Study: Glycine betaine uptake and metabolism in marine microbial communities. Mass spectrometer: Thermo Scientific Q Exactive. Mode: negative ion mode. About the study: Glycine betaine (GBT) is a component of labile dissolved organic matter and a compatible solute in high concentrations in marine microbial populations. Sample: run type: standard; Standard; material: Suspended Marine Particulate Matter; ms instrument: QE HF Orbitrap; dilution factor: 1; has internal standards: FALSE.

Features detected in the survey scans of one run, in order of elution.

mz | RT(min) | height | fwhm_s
72.0079 | 0.28 | 3.9e5 | 22
178.9022 | 0.28 | 1.4e5 | 23
210.0591 | 0.29 | 8.4e5 | 18
73.0283 | 0.29 | 4.5e5 | 54
100.0392 | 0.29 | 4.3e5 | 48
92.0494 | 0.29 | 1.7e5 | 24
154.0865 | 0.31 | 1.3e5 | 31
132.8993 | 0.31 | 9.3e4 | 7
194.9053 | 0.32 | 7.9e5 | 72
137.0347 | 0.32 | 1.7e5 | 14
100.0029 | 0.32 | 1.3e5 | 8
66.0085 | 0.34 | 6.3e5 | 13
111.0553 | 0.34 | 6.0e5 | 8
138.0663 | 0.34 | 5.1e5 | 11
67.0290 | 0.34 | 3.1e5 | 14
113.0345 | 0.34 | 1.9e5 | 13
125.0345 | 0.34 | 1.8e5 | 13
110.0430 | 0.34 | 1.4e5 | 13
94.0286 | 0.34 | 1.1e5 | 9
141.0005 | 0.36 | 3.0e5 | 13
211.0624 | 0.36 | 1.7e5 | 12
256.8464 | 0.36 | 1.6e5 | 24
212.1320 | 0.37 | 1.2e5 | 8
177.0775 | 0.39 | 5.5e5 | 11
121.0397 | 0.39 | 2.8e5 | 12
108.0555 | 0.39 | 2.6e5 | 17
184.0623 | 0.39 | 2.6e5 | 16
84.0191 | 0.39 | 2.3e5 | 13
104.0243 | 0.39 | 2.0e5 | 13
61.0097 | 0.39 | 1.5e5 | 11
164.0822 | 0.39 | 1.3e5 | 9
94.0399 | 0.39 | 1.1e5 | 7
60.9832 | 0.42 | 8.7e5 | 7
148.0507 | 0.42 | 6.4e5 | 12
123.0666 | 0.42 | 2.4e5 | 12
185.0826 | 0.42 | 1.7e5 | 16
188.0932 | 0.42 | 1.7e5 | 17
133.0591 | 0.42 | 1.6e5 | 17
134.0588 | 0.42 | 7.5e4 | 4
133.0510 | 0.44 | 8.7e5 | 14
